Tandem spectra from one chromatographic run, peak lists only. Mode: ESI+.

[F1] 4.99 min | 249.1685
124.0595 180
130.9809 160
152.9222 140
158.9742 131
160.9296 140
184.9715 193
189.0260 131
203.0310 157
208.9025 160
249.1665 999

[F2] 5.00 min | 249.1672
100.9610 58
124.0628 105
124.9632 45
145.0251 56
157.0703 69
163.9540 46
166.9550 55
230.9121 46
239.9796 47
249.1674 999

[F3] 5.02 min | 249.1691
115.9789 112
124.0589 190
125.0654 156
126.0781 115
160.8985 134
171.9690 121
178.9970 128
210.0867 131
220.9452 103
249.1674 999

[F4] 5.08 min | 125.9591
84.0309 58
84.9280 999
102.9383 63
116.9445 31
125.9621 118

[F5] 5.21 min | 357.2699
121.0781 184
162.1154 197
180.0838 134
193.0955 114
207.1210 184
220.9147 232
220.9830 161
323.1114 108
326.3742 124
357.2670 999

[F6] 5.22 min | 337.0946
107.0587 112
119.9785 136
134.9846 123
289.8759 112
290.6831 123
297.7346 144
312.8788 115
319.1085 118
332.9544 120
337.0991 999

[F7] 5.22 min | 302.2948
175.0918 94
184.0132 118
241.1377 124
250.9527 127
257.8787 159
262.0941 97
264.9646 108
272.9952 105
298.8982 105
302.2932 999

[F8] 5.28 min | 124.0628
83.0267 23
84.9264 44
98.9100 22
99.9181 23
115.9130 22
115.9345 19
118.0066 18
124.0607 999

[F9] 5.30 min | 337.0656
122.0737 130
151.0239 133
196.9329 150
197.9642 185
206.0543 139
220.9809 150
277.9062 133
303.0460 153
335.1771 225
337.0607 999

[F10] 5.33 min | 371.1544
115.0087 104
133.9554 127
148.9909 109
153.0733 123
191.1621 97
328.0733 132
348.9945 227
360.0015 111
369.1925 111
371.1570 999

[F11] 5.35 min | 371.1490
84.0575 613
130.9790 959
144.9217 666
280.9665 626
281.0668 679
324.3970 666
328.1903 679
329.8047 626
333.9140 999
369.1787 719

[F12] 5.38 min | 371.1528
80.9154 129
95.0532 132
97.9612 123
123.0064 120
129.0639 120
175.0902 150
209.0362 196
315.0204 181
326.0463 135
371.1537 999

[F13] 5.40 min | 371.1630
240.8824 223
240.9520 204
268.2487 272
278.8501 195
292.8394 218
312.0602 227
329.2013 209
337.0056 236
369.4167 209
371.1574 999

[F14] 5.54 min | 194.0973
80.9160 95
100.9454 103
120.9664 105
135.0199 182
137.9385 100
142.9559 95
153.9289 100
164.9773 108
190.9729 103
194.0981 999

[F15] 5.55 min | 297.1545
162.9836 119
195.9530 126
214.9011 139
224.9980 109
231.9499 143
257.2287 119
257.2513 105
262.8976 100
275.1433 122
297.1531 999

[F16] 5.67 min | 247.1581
119.0594 110
124.0605 999
125.0652 131
145.0630 88
175.0924 114
184.9671 106
206.0061 100
206.1207 90
212.1272 223
247.1542 182

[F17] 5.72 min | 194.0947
84.9280 112
115.9775 99
119.0591 109
131.9784 114
153.0439 102
159.9623 94
169.9650 102
173.0415 104
182.9913 122
194.0982 999

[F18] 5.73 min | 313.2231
84.0489 106
112.9974 95
135.0939 155
204.9359 97
233.8409 92
251.9316 92
272.1499 123
282.1770 106
288.9033 109
313.2256 999

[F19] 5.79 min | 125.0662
84.9279 999
102.9441 118
115.9366 47
125.0647 384

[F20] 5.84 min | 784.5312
452.2494 132
507.4849 135
523.2469 132
524.4988 999
525.4980 251
571.8925 145
617.2523 148
645.0179 138
714.2257 160
745.6844 145

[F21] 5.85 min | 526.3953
142.0028 999
171.0167 127
191.0920 166
207.0288 130
285.2690 124
300.9547 135
339.2774 217
383.3638 215
394.7563 141
524.4401 189

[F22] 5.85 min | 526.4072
142.0025 999
151.0976 99
161.1149 101
237.1344 101
362.1132 101
383.3573 212
409.7891 126
442.0315 105
447.8473 99
526.3996 151

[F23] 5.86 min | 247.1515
95.0560 87
124.0609 999
125.0626 80
172.9950 80
180.9081 94
189.0973 94
203.1184 160
212.1295 80
225.9826 82
227.0005 75

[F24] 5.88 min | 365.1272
201.0686 119
228.9663 119
237.0683 139
243.0807 216
299.9122 150
329.0480 122
332.9688 131
334.0727 125
357.7578 125
365.1275 999

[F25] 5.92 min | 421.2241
138.9807 70
146.9591 155
204.9725 83
252.9183 69
266.9170 63
321.1419 124
337.1791 73
352.3864 91
403.8819 85
421.2238 999

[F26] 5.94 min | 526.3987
98.9575 121
142.0023 999
181.0751 98
184.0533 93
201.0625 108
299.1290 112
352.0497 98
384.3643 110
461.4927 112
523.2292 110

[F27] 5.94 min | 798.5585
294.2701 92
311.0933 69
312.2915 101
326.9897 69
367.8160 72
536.5125 147
538.5181 999
539.5222 365
540.5238 86
733.4373 72

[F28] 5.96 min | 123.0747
83.0306 236
99.9214 137
100.9013 263
100.9161 181
109.9146 307
113.9369 318
114.0271 176
115.9164 197
121.0647 165
123.0730 999

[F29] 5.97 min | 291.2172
136.0260 94
145.0860 92
155.0838 88
163.0540 101
188.9380 83
207.0361 83
215.0758 110
222.8845 96
285.0161 110
291.2166 999

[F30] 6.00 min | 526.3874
142.0037 999
258.8554 108
353.9696 97
398.9036 78
399.2282 89
400.8171 82
433.9546 89
440.5227 82
506.2913 134
524.4432 99

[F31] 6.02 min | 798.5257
179.0920 64
252.2564 64
312.2744 99
345.0404 64
536.4974 85
538.4610 72
538.5172 999
539.5226 465
540.5259 158
745.2920 67

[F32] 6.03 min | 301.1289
86.0667 165
143.9726 190
223.9031 124
245.0776 130
251.9332 162
254.2661 330
256.1245 124
299.1148 120
299.3360 187
301.1292 999

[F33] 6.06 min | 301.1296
140.0406 62
140.9760 56
197.1064 52
227.0821 62
241.9217 56
248.1969 58
260.1076 118
288.9319 67
299.2372 74
301.1301 999

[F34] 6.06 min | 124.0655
83.0132 666
83.0287 999
101.9184 521
113.9358 507
114.9340 463
115.9362 362

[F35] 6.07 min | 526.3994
142.0020 999
253.9365 66
339.2821 75
362.3425 79
398.8926 69
404.8338 66
425.0078 72
447.8474 62
480.8320 75
524.4385 172

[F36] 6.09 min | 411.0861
149.9931 95
195.0918 108
268.2915 93
343.0053 106
365.2350 106
369.0857 108
388.8807 154
399.8166 99
404.7386 106
411.0855 999

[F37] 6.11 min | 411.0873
84.0532 112
179.9736 77
237.2011 89
282.8725 70
292.8650 76
368.1191 72
369.3501 83
371.7426 72
395.3972 74
411.0921 999

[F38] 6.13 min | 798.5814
124.9713 71
180.0792 71
312.2814 155
326.2914 81
536.5015 102
538.5184 999
539.5171 376
540.5201 97
616.7727 88
763.3616 88

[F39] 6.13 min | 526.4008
142.0026 999
178.9558 79
195.9383 87
341.2902 93
366.7275 83
407.2096 95
471.9307 95
478.6522 81
503.0885 85
526.3990 122

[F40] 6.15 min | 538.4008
142.0034 999
149.1080 144
166.0790 89
181.0640 80
242.1051 85
397.3763 425
398.3740 108
466.0709 101
483.1610 84
492.3052 84

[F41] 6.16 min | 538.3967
119.0540 85
142.0035 999
243.1983 75
268.9655 77
294.9329 73
377.0182 71
397.3687 145
437.3452 71
461.2605 86
495.4343 113

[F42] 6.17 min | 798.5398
202.0024 60
244.9868 61
312.2776 57
502.5005 75
520.5075 125
536.5014 120
538.5174 999
539.5239 334
540.5232 87
798.5391 102

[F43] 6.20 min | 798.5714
124.9812 63
198.9506 55
296.7637 65
354.2754 65
520.5034 94
521.2525 60
538.5157 999
539.5211 363
540.5327 119
557.4940 65

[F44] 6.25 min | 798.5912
233.2133 54
252.2520 55
292.2544 66
304.2635 54
312.2715 55
435.7511 57
537.2304 58
538.5150 999
539.5193 290
540.5290 100

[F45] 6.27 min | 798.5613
236.9626 70
271.2730 65
312.2839 185
502.4996 61
520.4963 80
536.4988 76
538.5174 999
539.5153 440
540.5228 147
798.5536 80

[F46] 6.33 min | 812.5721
316.1208 110
326.2953 115
550.5179 419
551.5255 132
552.5350 999
553.5300 453
554.5414 196
658.3544 127
794.5596 113
810.5005 156

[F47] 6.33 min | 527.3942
142.0035 999
143.0044 160
147.0897 88
215.1340 91
261.1673 95
267.0896 91
280.8528 93
341.2868 106
489.2975 125
515.7737 93

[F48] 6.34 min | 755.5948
82.0362 503
161.1143 532
255.2018 488
313.2682 963
504.2388 481
694.5748 999
723.4534 401
752.5317 452
752.5767 474
753.6158 518

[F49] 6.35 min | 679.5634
284.2783 111
298.8904 132
422.2834 127
443.2527 119
487.2524 116
509.4944 192
514.9398 113
538.5178 999
539.5403 282
620.4846 111

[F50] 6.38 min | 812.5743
279.0526 76
286.0619 79
326.2972 123
336.9326 74
377.2478 77
550.5184 145
551.5219 125
552.5330 999
553.5385 678
792.5474 114

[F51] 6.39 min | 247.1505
84.9296 68
124.0612 999
125.0639 134
148.0623 94
185.9749 43
203.1176 247
206.1160 70
212.1268 103
221.1296 148
236.0837 53

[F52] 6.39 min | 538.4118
142.0041 999
143.0075 64
163.1266 61
193.1717 61
235.1573 64
397.3787 280
398.3765 109
418.7406 67
450.1280 70
478.4864 75

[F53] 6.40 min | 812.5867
195.9356 112
326.2937 257
348.2157 128
534.5262 117
551.5203 224
552.5318 999
553.5438 466
554.5416 159
556.4543 121
810.5475 169

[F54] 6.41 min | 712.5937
111.0505 122
111.0906 130
147.0631 132
182.0981 120
270.9505 115
498.8847 120
538.5146 180
694.5834 999
695.5747 516
696.6025 197

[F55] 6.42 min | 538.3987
83.0540 91
93.0418 96
142.0033 999
143.0077 117
397.3739 261
398.3780 130
423.1956 64
481.1576 75
503.0167 64
538.4025 116

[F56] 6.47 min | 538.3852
142.0024 999
147.0950 59
149.0238 49
155.0846 50
225.0770 52
229.1762 85
235.1190 52
282.9015 55
397.3796 173
398.3810 50

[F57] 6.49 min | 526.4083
106.0199 89
142.0026 999
144.9837 75
154.9912 78
265.2428 85
339.2793 120
414.7573 73
442.0332 75
520.3246 87
526.4007 125

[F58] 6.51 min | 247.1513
124.0606 999
125.0602 111
184.1008 43
189.0956 89
194.1162 45
203.1247 50
212.1256 66
215.0103 52
221.1323 106
247.1545 123

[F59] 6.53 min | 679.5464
140.9922 118
252.9417 116
312.2828 183
506.4984 121
508.4908 126
509.4956 281
538.5170 999
539.5176 435
642.4332 229
679.5560 299

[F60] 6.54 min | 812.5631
264.2594 111
265.2546 70
308.2786 70
495.9877 86
534.5221 95
550.5107 122
552.5326 999
553.5418 386
792.4045 93
812.5571 112

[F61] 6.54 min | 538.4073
121.0747 72
142.0026 999
147.0932 173
179.1203 66
213.1528 94
221.2086 60
270.2733 63
397.3717 120
482.3245 67
536.4367 84

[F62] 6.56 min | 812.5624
184.0541 67
326.2922 187
338.6754 77
370.1606 59
534.5193 80
550.5147 202
552.5317 999
553.5375 336
554.5472 101
612.6183 57

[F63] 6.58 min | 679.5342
98.9529 105
267.2700 121
312.2739 121
313.8465 137
508.5041 185
538.5182 999
539.5200 511
540.5255 114
642.4345 178
679.5292 187

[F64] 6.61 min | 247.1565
84.9301 55
124.0600 999
148.0628 202
151.0759 49
158.0849 59
160.0707 63
163.0082 43
165.0957 78
206.1223 159
221.1335 50

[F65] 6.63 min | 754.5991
135.0767 232
159.0971 357
255.1960 390
256.2016 281
313.2607 337
676.5787 374
692.5700 255
694.5709 258
752.5791 639
754.6002 999

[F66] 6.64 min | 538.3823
111.0844 80
142.0022 999
161.9491 65
163.9866 95
201.1430 100
273.2437 88
353.1797 67
397.3785 512
466.9248 67
536.3609 73

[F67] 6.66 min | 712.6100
81.0355 129
128.0437 211
469.1790 129
538.5187 268
694.5768 999
695.5779 611
696.5839 226
697.6099 162
709.5801 129
710.5757 184

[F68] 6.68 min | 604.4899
123.9800 171
334.2418 151
348.2469 478
352.2476 268
366.2625 999
367.2616 161
380.2708 176
560.3854 235
586.4810 194
604.4987 848

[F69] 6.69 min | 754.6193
255.1946 495
313.2647 977
454.2936 342
692.5607 681
694.5748 999
695.5877 445
696.5937 291
736.5854 221
751.5226 213
752.5818 782

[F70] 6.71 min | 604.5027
86.0294 132
252.2559 206
348.2457 409
349.2569 137
352.2437 535
366.2546 434
574.3883 154
587.4843 162
588.5120 148
604.5004 999

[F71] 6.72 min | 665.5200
81.0424 128
156.0573 126
495.4746 130
523.4703 192
524.5021 999
525.5058 348
662.5942 172
663.4633 182
663.5198 152
665.5206 138

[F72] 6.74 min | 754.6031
178.0983 322
255.1962 684
313.2614 465
454.2902 262
692.5606 518
694.5934 551
695.5815 418
696.6068 385
752.5788 611
754.5947 999

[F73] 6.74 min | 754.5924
161.1120 104
255.1962 278
313.2587 223
454.2879 253
615.0599 95
694.5756 370
695.5811 267
736.5984 181
752.5816 356
754.6017 999

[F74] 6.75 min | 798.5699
217.1010 37
278.0095 33
306.2645 34
308.2868 38
312.2751 79
520.5114 73
536.5006 135
538.5190 999
539.5172 357
540.5291 100

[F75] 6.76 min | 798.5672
264.2579 46
312.2813 33
326.2875 57
520.4973 62
536.4965 120
537.5053 67
538.5179 999
539.5217 352
540.5260 39
541.5299 52

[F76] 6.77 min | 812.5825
264.2484 117
265.2663 96
266.2669 70
308.2869 74
535.5343 69
550.5139 113
551.5197 143
552.5337 999
553.5308 397
554.5352 149

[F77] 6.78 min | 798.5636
270.2676 35
312.2715 47
326.3004 104
403.2719 34
520.5061 120
536.4966 50
538.5165 999
539.5214 455
540.5302 39
798.5673 51

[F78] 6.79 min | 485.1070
97.0735 73
181.0290 48
201.1110 59
208.0754 53
274.9359 53
307.2125 47
350.2233 53
423.2007 58
428.3892 58
485.1109 999

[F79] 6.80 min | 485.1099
83.0558 25
281.9436 24
299.0827 23
313.2610 23
426.6575 36
434.7520 28
447.6618 28
453.9088 25
483.2458 40
485.1096 999

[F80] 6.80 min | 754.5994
121.0412 161
161.1093 178
255.1947 280
282.2703 176
313.2654 326
455.2735 139
692.5600 262
694.5836 719
752.5817 480
754.6036 999

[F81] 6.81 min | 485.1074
85.0723 33
98.9543 31
151.1350 49
220.9198 31
264.1816 34
267.0995 36
313.2709 78
366.2434 30
421.3603 38
485.1097 999

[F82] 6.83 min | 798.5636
294.2687 48
312.2791 86
326.2936 105
518.4809 45
536.4982 65
537.5007 57
538.5172 999
539.5180 440
540.5177 45
798.5574 92

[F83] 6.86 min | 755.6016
161.1091 408
255.1946 886
537.4643 220
694.5748 677
694.6443 266
695.5820 999
696.5911 227
752.5867 333
753.5898 354
755.6089 794

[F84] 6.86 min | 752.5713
121.0377 218
161.1086 257
165.0645 276
255.1963 642
313.2605 553
468.3029 280
647.5408 244
692.5517 228
694.5790 999
695.5898 228

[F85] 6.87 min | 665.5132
136.0412 105
238.2404 116
283.0722 105
312.2839 129
495.4729 133
506.4808 114
522.4868 129
524.5018 999
525.5024 432
526.5118 133

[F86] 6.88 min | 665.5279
252.2500 106
312.2892 93
365.3546 83
495.4681 80
496.5028 85
523.4717 209
524.4984 999
525.4991 433
526.5052 115
665.5244 357

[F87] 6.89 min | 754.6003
147.0956 249
161.1092 207
255.1958 670
313.2635 507
692.5647 400
694.5769 539
695.5673 200
696.6018 249
752.5753 212
754.6023 999

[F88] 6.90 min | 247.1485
96.0624 50
100.9444 49
124.0604 999
125.0626 139
148.0670 44
165.0896 71
166.0819 69
212.1246 72
223.1892 44
247.1476 105

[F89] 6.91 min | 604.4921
302.1257 123
334.2293 210
348.2489 259
349.2473 116
350.2486 139
352.2430 222
366.2588 999
367.2686 176
560.3987 130
587.4963 118

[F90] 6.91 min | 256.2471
80.9144 75
116.0398 68
130.9798 96
149.1135 78
183.9824 82
195.1159 73
215.9979 103
226.9378 80
245.1007 105
256.2492 999

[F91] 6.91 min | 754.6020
147.0937 165
159.0929 134
313.2608 369
537.4687 119
693.5703 223
694.5803 484
695.5797 257
696.5814 184
752.5825 379
754.6027 999

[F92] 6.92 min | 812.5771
264.2513 120
266.2680 79
308.2891 72
326.2966 138
534.5072 97
552.5356 999
553.5405 384
554.5369 200
685.2692 62
810.5327 102

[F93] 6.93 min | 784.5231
224.1549 52
250.2379 51
252.2523 134
298.2638 61
312.2840 72
522.4869 128
524.5027 999
525.5048 527
526.5149 61
784.5278 70

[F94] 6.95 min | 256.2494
80.9169 188
85.0325 104
115.0828 99
145.0256 136
170.0112 111
183.0642 129
193.1059 101
236.1034 104
237.2034 126
256.2455 999

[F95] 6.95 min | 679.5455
197.9687 161
238.2337 123
326.2978 140
509.5007 140
520.5062 185
536.5239 223
538.5139 999
539.5016 187
677.5087 151
679.5361 249

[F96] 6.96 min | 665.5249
95.0554 81
312.2816 124
495.4690 118
506.4896 69
523.4822 88
524.5000 999
525.5078 561
526.5064 126
663.5736 89
665.5269 349

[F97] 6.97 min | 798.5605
308.2812 46
312.2766 53
326.2910 46
520.5060 71
536.5056 140
537.5027 34
538.5169 999
539.5195 331
540.5269 65
798.5544 81

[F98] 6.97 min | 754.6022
215.1664 337
255.1942 606
313.2621 483
676.5636 208
692.5601 191
694.5699 400
695.5708 206
696.5934 319
752.5842 485
754.6002 999

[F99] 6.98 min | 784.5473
215.1384 49
236.2260 48
278.2321 46
504.2394 43
522.4833 127
524.5009 999
525.5078 396
526.5076 125
542.5129 60
784.5397 78

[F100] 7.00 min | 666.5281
109.0727 57
294.2621 56
295.2699 85
312.2745 96
382.3397 98
495.4784 103
515.1159 63
524.4996 999
525.5001 438
666.5375 68

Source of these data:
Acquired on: maXis
Study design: Evaluation of a fecal sampling kit by LC-MS, comparing swab storage solutions of 95% versus 100% ethanol. Kit components (swabs, solutions) and solvents were run as blanks alongside human fecal swab samples.
Sample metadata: run type: blank
Data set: 20200205 FecalKit LCMS Evaluation
Repository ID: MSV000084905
